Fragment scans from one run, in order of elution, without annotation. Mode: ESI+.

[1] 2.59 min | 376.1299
strong (>30%): 120.0512 229.0983
medium (5-30%): 86.0746 217.0800 230.1010 245.0673 376.1293
weak (<5%): 185.1196

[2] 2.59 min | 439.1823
strong (>30%): 86.0748 183.1038 211.0921 229.0979 324.1480 326.1273 439.1824
medium (5-30%): 98.0358 116.0415 184.1084 212.0955 325.1518 327.1309
weak (<5%): 126.0236 230.1023 296.1596

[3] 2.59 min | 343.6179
strong (>30%): 116.0414 214.0766 229.0982
medium (5-30%): 86.0748 112.0591 120.0509 132.0702 142.0614 142.0868 156.0558 169.0664 183.0670 183.1034 186.0893 197.0549 215.0808 230.1004 311.1042

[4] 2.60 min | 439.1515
strong (>30%): 86.0690 183.0912 211.0770 229.0821 324.1252 326.1037 439.1516
medium (5-30%): 116.0334 212.0803 325.1284 327.1066
weak (<5%): 184.0940 230.0852 296.1391

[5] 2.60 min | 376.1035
strong (>30%): 120.0426 229.0817
medium (5-30%): 86.0692 217.0647 230.0851 245.0504 376.1025
weak (<5%): 121.0445

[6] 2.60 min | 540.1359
strong (>30%): 200.0758 215.0707
medium (5-30%): 84.0176 86.0691 141.0572 155.0686 183.0552 183.0909 195.0507 201.0784 211.0771 216.0732 228.0621 294.0884 308.0999 316.0863 409.1129 537.1309

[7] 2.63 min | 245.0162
strong (>30%): 120.0258 154.0025 245.0157
medium (5-30%): 98.0145 155.0055 172.0337 217.0362
weak (<5%): 121.0308 130.9905 148.0074 152.9967

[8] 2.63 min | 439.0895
strong (>30%): 86.0567 183.0652 211.0474 229.0495 324.0802 326.0580 439.0906
medium (5-30%): 116.0174 127.0288 155.0104 184.0669 212.0500 213.0623 230.0525 325.0819 327.0600
weak (<5%): 125.9969 296.0961

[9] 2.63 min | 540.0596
strong (>30%): 200.0476 215.0407
medium (5-30%): 86.0565 125.9967 141.0377 155.0460 183.0300 183.0651 195.0215 201.0338 201.0497 211.0474 216.0427 228.0298 308.0563 316.0425 409.0562 418.0494

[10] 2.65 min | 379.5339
strong (>30%): 102.0077 118.0319 120.0255 143.0521 171.0349 217.0343 226.9982 229.0133 245.0164 268.0426 344.0252
medium (5-30%): 84.0060 169.0207 183.0288 199.0170 218.0380 219.0475 326.0229

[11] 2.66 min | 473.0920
strong (>30%): 229.0658
medium (5-30%): 120.0343 217.0497 230.0683 245.0338 376.0779 473.0920

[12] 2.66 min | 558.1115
strong (>30%): 360.0519
medium (5-30%): 263.0367 361.0538
weak (<5%): 171.0830 199.0652 264.0397

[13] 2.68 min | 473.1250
strong (>30%): 229.0818
medium (5-30%): 120.0427 217.0644 230.0849 245.0500 376.1031 473.1259
weak (<5%): 86.0695 116.0333 263.0553

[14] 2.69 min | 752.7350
strong (>30%): 215.0863 226.0621 340.0767 344.0958 653.2009
medium (5-30%): 183.1036 198.0736 199.0585 217.0803 227.0474 229.0626 229.0983 453.1338 530.1660 588.1558 635.1911 654.2031 749.1574

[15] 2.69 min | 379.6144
strong (>30%): 102.0281 118.0579 120.0515 141.0675 143.0819 171.0694 199.0587 217.0798 227.0481 229.0616 229.0955 245.0670 268.0985 344.0961
medium (5-30%): 84.0210 169.0912 342.0941 345.1009

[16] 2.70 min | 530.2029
strong (>30%): 229.1145
medium (5-30%): 120.0595 127.0639 155.0539 230.1178 302.0969 376.1565 530.2034
weak (<5%): 274.1071 284.0885 399.1318

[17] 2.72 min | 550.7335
strong (>30%): 230.0892
medium (5-30%): 120.0678 127.0729 136.0612 155.0653 183.1298 213.0648 217.1111 231.0914 235.1190 245.1033 263.1115 337.1876 365.1805
weak (<5%): 133.0472 252.1081 360.1539 399.1592

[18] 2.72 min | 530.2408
strong (>30%): 229.1307
medium (5-30%): 120.0678 127.0730 155.0648 230.1332 302.1178 376.1830 530.2413
weak (<5%): 399.1588

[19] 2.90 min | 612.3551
strong (>30%): 174.0665 245.1148 259.1567 287.1505
medium (5-30%): 86.0968 120.0801 171.1494 175.0684 195.1163 199.1440 217.1336 229.1539 230.1126 288.1542 342.1799 344.1821 455.2679 583.3286

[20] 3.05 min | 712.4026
strong (>30%): 274.1189 387.2033
medium (5-30%): 160.0511 178.0634 183.1492 186.0665 228.1137 229.1565 246.1244 275.1241 359.2068 388.2073 712.4014
weak (<5%): 86.0965 120.0808 200.1223 229.1186 326.2076

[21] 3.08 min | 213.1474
strong (>30%): 213.1485
medium (5-30%): 186.1732
weak (<5%): 84.9523 86.0966 87.0951 93.0696 95.0616 120.0828 122.0583 122.0856 151.9374 159.0906 166.1228 170.0656 185.0709 194.0787

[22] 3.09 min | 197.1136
strong (>30%): 123.0917 149.1076
medium (5-30%): 98.0600 121.0737 122.0832 150.1106 154.0745 169.1363 181.0858
weak (<5%): 80.0511 112.1105 124.1040 125.0695 135.0962 136.0988 153.0579 156.0856

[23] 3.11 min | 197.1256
strong (>30%): 149.1091 197.1278
medium (5-30%): 84.0811 98.0584 100.0749 109.0291 109.0741 123.0938 124.0995 134.0866 136.0974 139.0343 148.0799 154.0827 169.1249 181.1001 183.0099 186.0929

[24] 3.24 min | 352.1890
strong (>30%): 179.1182 235.1091 352.1874
medium (5-30%): 123.0559 180.1203 207.1134 236.1051
weak (<5%): 137.1073 235.1533

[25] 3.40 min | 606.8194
strong (>30%): 136.0764 230.1138
medium (5-30%): 120.0779 154.1243 155.0817 182.1199 213.0892 217.1338 227.1049 245.1295 337.2223 344.1819 365.2187 366.2252 399.2034 455.2749 583.3254 584.3307

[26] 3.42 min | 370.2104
strong (>30%): 178.0603 206.0555 229.1546 273.1340 301.1296
medium (5-30%): 86.0962 160.0499 179.0662 183.1512 188.0433 205.0770 207.0581 211.1421 230.1599 231.0914 274.1425 302.1323
weak (<5%): 132.1003

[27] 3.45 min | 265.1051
strong (>30%): 265.1061
medium (5-30%): 84.0646 100.0600 115.1153 120.0801 152.0834 157.0649 158.0963 161.0662 166.1035 179.0191 194.0796 205.0831 210.1135 223.1020 229.9475 260.0388 263.0949

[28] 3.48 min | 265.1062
strong (>30%): 265.1057
medium (5-30%): 140.0451 166.0047 219.0259 239.1744 240.9876 241.1231 250.1265
weak (<5%): 146.0615 211.1189 215.0118

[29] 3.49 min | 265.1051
strong (>30%): 265.1076
medium (5-30%): 84.0842 139.9223 192.1033 222.9945 227.9722
weak (<5%): 166.0641 223.1002

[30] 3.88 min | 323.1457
strong (>30%): 323.1461
medium (5-30%): 84.0811 105.0308 120.0786 209.0144 211.1462 219.9346 234.0835 243.0668 251.1228 253.8804 271.0969 277.0988 285.0049 287.1533 294.0833 303.0562 317.1011

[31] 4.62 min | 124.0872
strong (>30%): 106.0748 124.0884
medium (5-30%): 79.0550 99.9328 102.9746
weak (<5%): 116.9636

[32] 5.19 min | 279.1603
strong (>30%): 149.0243
medium (5-30%): 84.0803 132.9919 150.0227 167.0401 174.8959 178.0839 185.9282 217.0956 219.1734 232.9744 234.1491 235.1239
weak (<5%): 148.9937

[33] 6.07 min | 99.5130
strong (>30%): 87.9993 96.6022 96.6986 97.5311

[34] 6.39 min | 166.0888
strong (>30%): 120.0800
medium (5-30%): 79.0541 103.0526 120.0383 120.0581 121.0850 124.0831 131.0488 137.0342 138.0761 145.0601 149.0658
weak (<5%): 115.9631

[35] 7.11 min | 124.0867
strong (>30%): 124.0848
medium (5-30%): 83.0581 106.0619
weak (<5%): 95.0490 106.0280

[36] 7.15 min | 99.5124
strong (>30%): 88.0029 97.0095
medium (5-30%): 74.9392 98.0053

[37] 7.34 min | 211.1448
strong (>30%): 211.1411
medium (5-30%): 86.0977 100.0754 105.0292 138.1280 140.1378 155.1588 183.1513 196.9599
weak (<5%): 114.0924 158.0252

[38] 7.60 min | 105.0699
strong (>30%): 105.0706
medium (5-30%): 103.0621

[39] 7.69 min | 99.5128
strong (>30%): 97.0099
medium (5-30%): 79.9975 87.0040 88.0062 97.9971

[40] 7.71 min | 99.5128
strong (>30%): 97.0096
medium (5-30%): 78.9994 99.5139

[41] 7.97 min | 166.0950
strong (>30%): 120.0796 124.0875
medium (5-30%): 84.0432 120.1072 121.0724 131.0469 135.0820 139.1249 149.0853

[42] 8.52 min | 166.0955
strong (>30%): 120.0818 124.0864 166.0928
medium (5-30%): 80.9490 84.0446 101.9811 103.0534 107.0561 121.0830 125.0778 125.0937 125.8970 131.0396 139.1193 148.0901

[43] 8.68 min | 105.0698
strong (>30%): 105.0682
medium (5-30%): 79.0517

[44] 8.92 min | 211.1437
strong (>30%): 211.1468
medium (5-30%): 86.0975 98.0591 114.0942 150.0663 154.0746 155.0735 155.1563 156.0682 168.0742 169.0818

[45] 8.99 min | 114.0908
strong (>30%): 114.0913
medium (5-30%): 99.0058

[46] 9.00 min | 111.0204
strong (>30%): 97.0080 106.0156
medium (5-30%): 87.0047 88.0069 89.0008 98.0061 100.0148 107.0111

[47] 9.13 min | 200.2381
strong (>30%): 109.0769 140.0805 157.0003
medium (5-30%): 127.0793

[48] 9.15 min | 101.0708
strong (>30%): 101.0712
medium (5-30%): 98.0086

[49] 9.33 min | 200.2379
strong (>30%): 200.2378
medium (5-30%): 100.1127

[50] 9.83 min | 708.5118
strong (>30%): 439.2063 495.2654 663.4564 664.4564
medium (5-30%): 251.0471 327.0779 383.1417 440.2073 496.2719 551.3272 607.3940 608.3884 665.4611 708.5179
weak (<5%): 307.1105 328.0815 552.3350 706.4865

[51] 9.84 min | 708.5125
strong (>30%): 495.2667 663.4555 664.4591
medium (5-30%): 327.0772 383.1412 439.2059 440.2087 496.2722 551.3282 607.3936 608.3973 665.4583 708.5112
weak (<5%): 251.0470 328.0817 552.3313

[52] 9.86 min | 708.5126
strong (>30%): 495.2675 663.4549 664.4589
medium (5-30%): 251.0472 327.0783 383.1407 439.2040 440.2069 496.2716 551.3310 607.3932 608.3959 665.4619 708.5103
weak (<5%): 328.0829 552.3318

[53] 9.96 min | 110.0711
strong (>30%): 110.0740
medium (5-30%): 92.0500 98.0103

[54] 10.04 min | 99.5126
strong (>30%): 97.0098
medium (5-30%): 87.0047 88.0055 98.0070
weak (<5%): 88.1195

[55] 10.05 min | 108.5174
strong (>30%): 87.0043 96.0094
medium (5-30%): 88.0038 97.0111 98.0100 105.0141 106.0168
weak (<5%): 86.0081 89.0074 95.0127 99.0119

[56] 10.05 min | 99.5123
strong (>30%): 88.0042 97.0094
medium (5-30%): 74.9367 87.0037 89.0017 96.0080 98.0071
weak (<5%): 78.9995

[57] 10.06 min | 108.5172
strong (>30%): 87.0037 96.0091
medium (5-30%): 86.0065 95.0107 105.0150
weak (<5%): 78.0001 88.0046 99.9405 106.0137

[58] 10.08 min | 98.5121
strong (>30%): 87.0046 96.0092
medium (5-30%): 78.0003 86.0070 90.9490 97.0097
weak (<5%): 88.0034 88.0249

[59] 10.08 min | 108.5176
strong (>30%): 87.0037 96.0091
medium (5-30%): 86.0066 95.0110 105.0145
weak (<5%): 90.9484 98.0141

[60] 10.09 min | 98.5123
strong (>30%): 87.0042 96.0097
medium (5-30%): 77.9967 86.0080 88.0043 90.9470 95.0119 97.0089

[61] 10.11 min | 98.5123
strong (>30%): 87.0042 96.0097
medium (5-30%): 78.0004 95.0139
weak (<5%): 85.9993 90.9487 97.0096

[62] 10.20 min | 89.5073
strong (>30%): 87.0043
medium (5-30%): 77.9993
weak (<5%): 86.0074

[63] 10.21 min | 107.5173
strong (>30%): 86.0067 87.0040 95.0126 96.0091
medium (5-30%): 76.9989 85.0730 88.9326 90.9489 93.0223 94.9876 97.0094 97.9408 98.0162 98.0744 99.9411 104.0191 105.0146
weak (<5%): 87.1089

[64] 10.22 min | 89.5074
strong (>30%): 87.0040
medium (5-30%): 86.0061

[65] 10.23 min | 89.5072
strong (>30%): 87.0040
weak (<5%): 77.9996 86.0064

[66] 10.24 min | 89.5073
strong (>30%): 87.0043
medium (5-30%): 77.9987
weak (<5%): 86.0058

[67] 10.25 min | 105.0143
strong (>30%): 90.0143 90.9489 103.0556
medium (5-30%): 79.0532

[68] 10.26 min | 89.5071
strong (>30%): 87.0041
medium (5-30%): 77.9987 86.0060

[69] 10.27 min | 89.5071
strong (>30%): 87.0042
weak (<5%): 77.9994 86.0078

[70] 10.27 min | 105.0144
strong (>30%): 79.0499 86.9373 87.9994 89.9483 90.9496 99.0274 103.0543

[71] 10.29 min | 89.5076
strong (>30%): 87.0042
medium (5-30%): 77.9998

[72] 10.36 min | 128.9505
strong (>30%): 128.9525
medium (5-30%): 81.0344 82.0627 84.9599 88.9501 88.9657 89.9403 90.9474 96.0167 106.0134 108.9480 110.0512

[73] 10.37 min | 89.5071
strong (>30%): 87.0045
medium (5-30%): 77.9984 86.0059

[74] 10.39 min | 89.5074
strong (>30%): 87.0041
medium (5-30%): 77.9987 86.0079
weak (<5%): 86.9840 88.0066

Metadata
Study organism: Escherichia coli
MS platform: maXis 4G
Study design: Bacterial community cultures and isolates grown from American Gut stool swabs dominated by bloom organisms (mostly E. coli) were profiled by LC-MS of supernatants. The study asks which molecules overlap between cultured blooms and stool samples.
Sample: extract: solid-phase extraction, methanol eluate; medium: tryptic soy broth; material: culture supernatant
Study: AMG Bloom Attack
Accession: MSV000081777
